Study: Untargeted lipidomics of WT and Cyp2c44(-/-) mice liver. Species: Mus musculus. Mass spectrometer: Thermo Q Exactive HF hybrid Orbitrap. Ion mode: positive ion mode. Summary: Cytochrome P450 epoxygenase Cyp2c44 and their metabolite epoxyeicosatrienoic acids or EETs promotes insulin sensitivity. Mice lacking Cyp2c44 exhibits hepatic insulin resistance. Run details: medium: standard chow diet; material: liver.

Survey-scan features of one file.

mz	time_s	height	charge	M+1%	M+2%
628.5164	391	1.3e6	-	-	-
888.5624	391	1.3e6	-	-	-
512.4301	391	1.2e6	-	-	-
300.2897	391	1.2e6	-	-	-
754.4299	391	1.2e6	-	-	-
536.4784	391	1.2e6	-	-	-
626.4993	391	1.1e6	-	-	-
530.4423	391	1.1e6	-	-	-
478.3537	391	1.1e6	-	-	-
586.4695	391	1.1e6	-	-	-
542.4400	391	1.1e6	-	-	-
400.3779	391	1.1e6	-	-	-
848.5653	392	5.0e6	1	44	17
466.3525	392	4.7e6	-	-	-
463.3036	392	4.1e6	-	-	-
534.3338	392	4.0e6	-	-	-
517.3081	392	2.8e6	-	-	-
496.3574	392	2.7e6	-	-	-
479.4100	392	2.6e6	-	-	-
384.3833	392	2.4e6	-	-	-
752.4879	392	2.2e6	1	44	-
682.4638	392	1.6e6	-	-	-
419.3496	392	1.5e6	-	-	-
560.4153	392	1.1e6	-	-	-
820.5414	392	1.1e6	-	-	-
454.4251	392	1.1e6	-	-	-
846.5512	392	1.1e7	1	46	-
471.2871	392	4.6e6	-	-	-
397.1833	392	2.8e6	-	-	-
477.3186	392	2.7e6	-	-	-
591.3864	392	2.7e6	1	47	-
471.3078	392	2.6e6	-	-	-
369.2979	392	2.5e6	-	-	-
341.1572	392	2.2e6	-	-	-
339.1416	392	2.1e6	-	-	-
539.2887	392	2.1e6	-	-	-
399.1995	392	1.9e6	-	-	-
385.1834	392	1.8e6	-	-	-
586.4317	392	1.7e6	-	-	-
381.1884	392	1.7e6	-	-	-
519.4019	392	1.7e6	-	-	-
441.2095	392	1.6e6	-	-	-
822.5885	392	1.6e6	1	53	-
577.4448	392	1.5e6	-	-	-
355.1731	392	1.3e6	-	-	-
547.4335	392	1.3e6	-	-	-
425.2144	392	1.3e6	-	-	-
367.1731	392	1.3e6	-	-	-
369.1521	392	1.2e6	-	-	-
329.1575	392	1.2e6	-	-	-
501.3916	392	1.2e6	-	-	-
451.3030	392	1.2e6	-	-	-
505.3864	392	1.2e6	-	-	-
439.2300	392	1.1e6	-	-	-
343.1733	392	1.1e6	-	-	-
433.2840	393	9.4e6	1	30	-
477.2615	393	3.0e6	1	35	-
559.4338	393	2.2e6	-	-	-
489.3914	393	1.6e6	1	36	-
541.3667	394	1.1e7	1	33	-
563.3495	394	9.6e6	1	34	-
456.3320	394	7.6e6	1	29	-
439.3053	394	6.2e6	1	30	-
411.3110	394	3.2e6	-	-	-
579.3237	394	1.4e6	-	-	-
265.2528	395	4.5e6	-	-	-
358.3316	395	2.1e6	-	-	-
356.3159	395	1.2e6	-	-	-
392.2772	396	4.5e6	-	-	-
387.3217	396	3.2e6	-	-	-
228.1961	396	3.0e6	-	-	-
684.4255	396	2.6e6	1	42	-
484.4350	396	2.2e6	1	29	-
370.2954	396	1.5e6	-	-	-
503.4070	397	7.0e6	1	31	-
688.4567	397	5.7e6	1	42	-
408.3949	397	3.6e6	1	25	-
408.3086	397	3.3e6	-	-	-
632.3940	397	3.1e6	1	36	-
490.3082	398	8.9e6	-	-	-
473.2819	398	7.8e6	-	-	-
217.0183	398	2.1e6	-	-	-
463.2846	398	2.0e6	1	35	-
486.3794	398	1.4e6	-	-	-
662.4403	398	1.3e6	1	53	-
309.1312	398	1.1e6	-	-	-
506.3964	398	1.1e6	-	-	-
340.3943	398	1.1e6	-	-	-
519.3808	398	1.1e6	-	-	-
664.4568	399	4.9e6	1	39	-
776.5096	399	4.7e6	1	43	-
453.2208	399	2.5e6	-	-	-
491.3362	399	2.5e6	1	28	-
353.1574	399	2.4e6	-	-	-
404.3154	399	2.3e6	-	-	-
295.1156	399	2.2e6	-	-	-
341.1575	399	2.2e6	-	-	-
339.1418	399	2.1e6	-	-	-
455.2249	399	1.7e6	-	-	-
385.1836	399	1.6e6	-	-	-
475.4126	399	1.6e6	-	-	-
552.4030	399	1.5e6	-	-	-
411.1990	399	1.5e6	-	-	-
710.4370	399	1.4e6	-	-	-
798.4913	399	1.4e6	-	-	-
413.1784	399	1.3e6	-	-	-
686.4378	399	1.2e6	-	-	-
297.1312	399	1.2e6	-	-	-
383.1680	399	1.2e6	-	-	-
720.4818	399	1.2e6	-	-	-
427.3030	399	1.1e6	-	-	-
828.5410	400	8.3e6	1	50	-
470.2456	400	3.8e6	1	26	-
533.4172	400	2.7e6	1	37	-
435.4197	400	2.5e6	-	-	-
850.5238	400	1.9e6	-	-	-
474.3133	400	1.9e6	-	-	-
453.4306	400	1.7e6	-	-	-
465.3190	400	1.7e6	-	-	-
796.5145	400	1.4e6	1	45	-
994.5514	400	1.4e6	1	52	-
486.4156	400	1.3e6	-	-	-
454.3890	400	1.1e7	1	31	-
480.4046	400	5.4e6	1	29	-
589.3654	400	2.3e6	-	-	-
412.4514	400	1.5e6	-	-	-
892.5340	400	1.5e6	1	67	-
413.2876	400	1.4e6	-	-	-
335.2712	400	1.3e6	-	-	-
374.3058	400	1.2e6	-	-	-
546.3522	401	5.7e6	1	26	62
544.4203	401	3.7e6	-	-	-
868.5337	401	3.2e6	1	52	-
530.3933	401	3.1e6	1	35	-
528.4624	401	2.6e6	1	40	-
493.3130	401	2.1e6	-	-	-
500.3735	401	1.9e6	-	-	-
565.3499	401	1.3e6	-	-	-
521.3032	401	1.1e6	-	-	-
511.4351	401	1.1e6	-	-	-
576.3426	402	1.2e7	1	29	-
549.3747	402	3.1e6	-	-	-
430.3312	402	2.6e6	-	-	-
421.2715	402	2.4e6	-	-	-
400.3420	402	2.2e6	-	-	-
822.5656	402	2.0e6	1	61	-
505.3288	402	1.3e6	-	-	-
876.5354	402	1.3e6	1	57	-
732.4172	402	1.2e6	-	-	-
407.2769	402	1.2e6	-	-	-
754.5049	402	1.2e6	1	61	-
237.1097	402	1.1e6	-	-	-
536.4075	403	6.5e6	1	37	-
646.4092	403	4.9e6	-	-	-
479.3339	403	2.9e6	-	-	-
518.3211	403	2.1e6	1	37	-
734.4630	403	2.1e6	-	-	-
564.4032	403	2.0e6	1	41	-
523.3604	403	2.0e6	-	-	-
324.2899	403	1.7e6	-	-	-
558.3897	403	1.5e6	-	-	-
668.3917	403	1.5e6	-	-	-
468.3675	403	1.4e6	-	-	-
433.3654	403	1.1e6	-	-	-
952.5536	403	1.1e6	-	-	-
678.4715	404	4.4e6	1	43	-
488.3109	404	4.3e6	1	30	-
700.4544	404	1.9e6	1	47	-
505.3500	404	1.8e6	-	-	-
474.3790	404	1.8e6	-	-	-
628.1964	404	1.7e6	-	-	-
568.4938	404	1.6e6	1	42	-
500.3945	404	1.4e6	1	38	-
369.1523	404	1.2e6	-	-	-
575.3921	405	9.2e6	1	37	-
591.3664	405	3.7e6	1	38	-
389.2664	405	3.4e6	-	-	-
594.3796	405	1.3e6	-	-	-
555.3237	406	5.7e6	1	30	-
714.4727	406	3.2e6	-	-	-
387.3042	406	2.5e6	-	-	-
480.4408	406	2.0e6	-	-	-
438.3346	406	1.6e6	-	-	-
492.3448	406	1.2e6	-	-	-
393.3729	407	8.6e6	1	27	-
468.4409	407	5.6e6	1	33	-
554.4192	407	1.4e6	-	-	-
551.3490	407	1.4e6	-	-	-
545.4222	407	1.2e6	-	-	-
581.3390	408	8.7e6	1	36	-
413.3199	408	5.1e6	1	30	-
584.5252	408	1.9e6	1	38	-
762.4931	409	4.0e6	-	-	-
426.3576	409	3.0e6	-	-	-
766.5036	409	2.0e6	-	-	-
510.4876	409	1.3e6	-	-	-
391.3206	409	1.2e6	-	-	-
453.3197	409	1.1e6	-	-	-
468.3448	409	1.0e7	1	28	13
486.4514	409	5.3e6	1	33	-
443.3560	409	3.0e6	-	-	-
468.4044	410	8.5e6	1	33	-
424.4147	410	8.0e6	1	30	-
494.4199	410	3.7e6	1	34	-
818.5559	410	3.7e6	1	45	-
409.3312	410	3.4e6	-	-	-
508.4835	410	2.0e6	-	-	-
288.1807	410	1.1e6	-	-	-
417.3701	411	1.4e6	-	-	-
384.3950	412	5.9e6	1	26	-
810.4918	412	3.8e6	1	46	-
423.3833	412	2.3e6	1	35	-
696.4846	412	2.2e6	-	-	-
708.5186	413	5.0e6	1	40	-
410.4105	413	3.4e6	1	28	-
367.2821	413	3.3e6	-	-	-
672.4254	413	2.5e6	-	-	-
516.3776	413	2.4e6	-	-	-
607.3554	413	2.4e6	-	-	-
730.4985	413	1.9e6	-	-	-
828.5403	414	8.7e6	1	43	-
494.3969	414	7.9e6	1	29	-
569.3990	414	6.4e6	1	33	-
892.5334	414	4.6e6	1	53	-
503.3705	414	3.9e6	-	-	-
578.4188	414	3.1e6	-	-	-
728.4849	414	2.6e6	-	-	-
576.3964	414	1.7e6	-	-	-
952.5519	414	1.3e6	-	-	-
547.4333	414	1.2e6	-	-	-
479.2980	414	1.1e6	-	-	-
393.2977	415	9.1e6	-	-	-
603.3811	415	5.2e6	1	42	-
477.3187	415	3.2e6	-	-	-
581.3991	415	2.0e6	-	-	-
659.4160	415	1.7e6	1	42	-
463.3029	415	1.6e6	1	30	-
724.5121	415	1.4e6	-	-	-
629.4417	415	1.4e6	-	-	-
379.2822	415	1.4e6	-	-	-
295.1155	415	1.4e6	-	-	-
455.2252	415	1.3e6	-	-	-
339.1416	415	1.3e6	-	-	-
399.1993	415	1.2e6	-	-	-
411.1991	415	1.2e6	-	-	-
381.1887	415	1.1e6	-	-	-
751.4770	415	1.1e6	-	-	-
508.4357	416	1.1e7	1	34	-
350.3035	416	8.3e6	1	20	-
648.4420	416	6.3e6	1	40	-
472.3631	416	4.3e6	1	29	-
284.2949	416	1.0e7	1	19	-
463.4144	416	3.0e6	1	34	-
447.2874	417	1.2e7	1	30	-
447.3805	417	8.8e6	1	31	-
463.2820	418	8.8e6	1	32	-
776.5099	418	6.4e6	1	45	32
487.4117	418	5.6e6	-	-	-
465.4299	418	5.4e6	1	32	-
407.3883	418	4.8e6	-	-	-
458.3473	418	4.3e6	1	28	-
526.4824	418	4.2e6	1	31	-
928.5539	418	3.3e6	1	48	-
500.4667	418	3.3e6	1	31	-
529.3438	418	3.0e6	-	-	-
553.3675	418	2.9e6	-	-	-
467.4461	418	2.9e6	-	-	-
423.3092	418	2.4e6	-	-	-
354.3363	418	2.4e6	-	-	-
626.5370	418	2.1e6	-	-	-
594.4131	418	2.1e6	-	-	-
514.4101	418	2.0e6	-	-	-
483.4404	418	2.0e6	-	-	-
833.5775	418	1.9e6	1	55	-
932.5836	418	1.8e6	-	-	-
920.5625	418	1.8e6	-	-	-
505.4229	418	1.7e6	-	-	-
531.4387	418	1.7e6	-	-	-
746.5269	418	1.6e6	-	-	-
414.3209	418	1.3e6	-	-	-
496.4351	418	1.2e6	-	-	-
530.4420	418	1.2e6	-	-	-
572.4903	418	1.2e6	-	-	-
471.3081	418	1.2e6	-	-	-
810.5287	419	1.1e7	1	46	-
470.4199	419	9.5e6	1	30	-
407.3155	419	8.9e6	1	28	-
862.5579	419	5.4e6	1	53	-
591.4620	419	5.3e6	1	48	-
531.3826	419	3.9e6	1	35	-
433.3522	419	3.5e6	-	-	-
889.5279	419	2.8e6	-	-	-
636.4237	419	2.4e6	-	-	-
440.3191	419	2.1e6	-	-	-
516.4615	419	2.0e6	-	-	-
526.4465	419	1.8e6	-	-	-
497.3435	419	1.5e6	-	-	-
524.4665	419	1.2e6	-	-	-
896.5164	419	1.1e6	-	-	-
486.3796	419	1.1e6	-	-	-
414.3939	419	1.1e6	-	-	-
914.5795	419	1.1e6	-	-	-
376.3208	419	6.6e6	1	24	-
415.3416	419	4.3e6	-	-	-
474.3433	419	2.8e6	1	29	-
374.3266	419	1.5e6	-	-	-
299.2582	419	1.4e6	-	-	-
317.3052	419	1.3e6	-	-	-
818.4960	419	1.2e6	-	-	-
836.5447	420	8.5e6	1	47	-
868.5340	420	7.4e6	1	58	-
860.5423	420	7.0e6	1	55	-
500.4308	420	4.6e6	1	41	-
680.4757	420	3.6e6	1	41	47
812.5086	420	3.5e6	1	52	-
546.3525	420	3.3e6	-	-	-
339.2877	420	3.2e6	-	-	-
844.5466	420	3.1e6	1	53	-
900.5226	420	3.0e6	1	51	-
484.3627	420	2.6e6	-	-	-
876.5356	420	1.6e6	-	-	-
692.4865	420	1.5e6	-	-	-
579.3810	420	1.5e6	-	-	-
872.5663	421	9.6e6	1	53	-
452.3497	421	9.4e6	1	27	-
930.5717	421	7.1e6	1	51	-
888.5238	421	5.8e6	-	-	-
924.5962	421	4.1e6	1	52	-
557.3988	421	3.5e6	1	42	-
556.4940	421	3.1e6	1	36	-
890.5837	421	2.9e6	1	49	-
764.5083	421	2.8e6	1	47	-
794.5346	421	2.4e6	1	47	-
664.4797	421	2.3e6	-	-	-
285.2213	421	2.3e6	-	-	-
770.5349	421	2.3e6	-	-	-
650.4408	421	2.2e6	-	-	-
383.3152	421	2.1e6	-	-	-
497.4563	421	1.9e6	-	-	-
756.4818	421	1.9e6	1	44	-
894.5480	421	1.7e6	-	-	-
517.4223	421	1.6e6	-	-	-
479.4452	421	1.5e6	-	-	-
417.3357	421	1.5e6	-	-	-
875.5324	421	1.4e6	-	-	-
730.5291	421	1.3e6	-	-	-
886.5083	421	1.2e6	-	-	-
458.4202	421	1.1e6	-	-	-
519.4390	421	1.1e6	-	-	-
864.5254	421	1.1e7	1	44	15
440.3364	421	8.9e6	1	29	-
512.4666	421	6.8e6	1	31	-
468.3677	421	6.7e6	1	35	-
425.8013	421	5.9e6	2	58	-
495.4405	421	5.6e6	1	34	-
854.5187	421	5.1e6	1	50	-
822.5287	421	4.9e6	1	61	-
416.7776	421	4.5e6	2	60	-
502.4101	421	4.4e6	-	-	-
686.4404	421	4.2e6	1	37	-
536.3713	421	3.5e6	1	37	-
418.3528	421	3.1e6	1	26	-
483.3272	421	2.9e6	-	-	-
568.4345	421	2.2e6	-	-	-
435.3464	421	2.0e6	-	-	-
365.3028	421	1.9e6	-	-	-
810.4930	421	1.6e6	-	-	-
450.3941	421	1.6e6	-	-	-
493.4246	421	1.5e6	-	-	-
402.7606	421	1.4e6	-	-	-
537.4870	421	1.4e6	-	-	-
337.2738	421	1.3e6	-	-	-
890.5345	421	1.2e6	-	-	-
571.3549	421	1.1e6	-	-	-
600.4000	422	6.0e6	1	35	-
856.5338	422	5.5e6	1	56	24
461.3241	422	2.9e6	-	-	-
512.3938	422	2.1e6	-	-	-
832.5350	422	2.0e6	-	-	-
608.4285	422	1.3e6	-	-	-
590.3584	423	1.2e7	1	29	-
300.2898	423	9.0e6	-	-	-
828.5406	423	6.1e6	1	52	-
457.3287	423	4.4e6	-	-	-
399.7856	423	3.3e6	2	71	-
595.4147	423	2.2e6	1	43	-
706.4994	423	1.9e6	-	-	-
754.5041	424	6.9e6	1	43	-
524.4055	424	4.6e6	-	-	-
836.4975	424	2.6e6	-	-	-
555.6295	424	2.5e6	-	-	-
549.2034	424	2.5e6	-	-	-
404.3367	424	1.7e6	-	-	-
619.4443	424	1.7e6	-	-	-
718.5047	424	1.6e6	-	-	-
464.3505	424	1.6e6	-	-	-
886.5493	424	1.6e6	-	-	-
383.3306	424	1.5e6	-	-	-
440.3731	424	1.4e6	-	-	-
532.3364	424	1.1e6	-	-	-
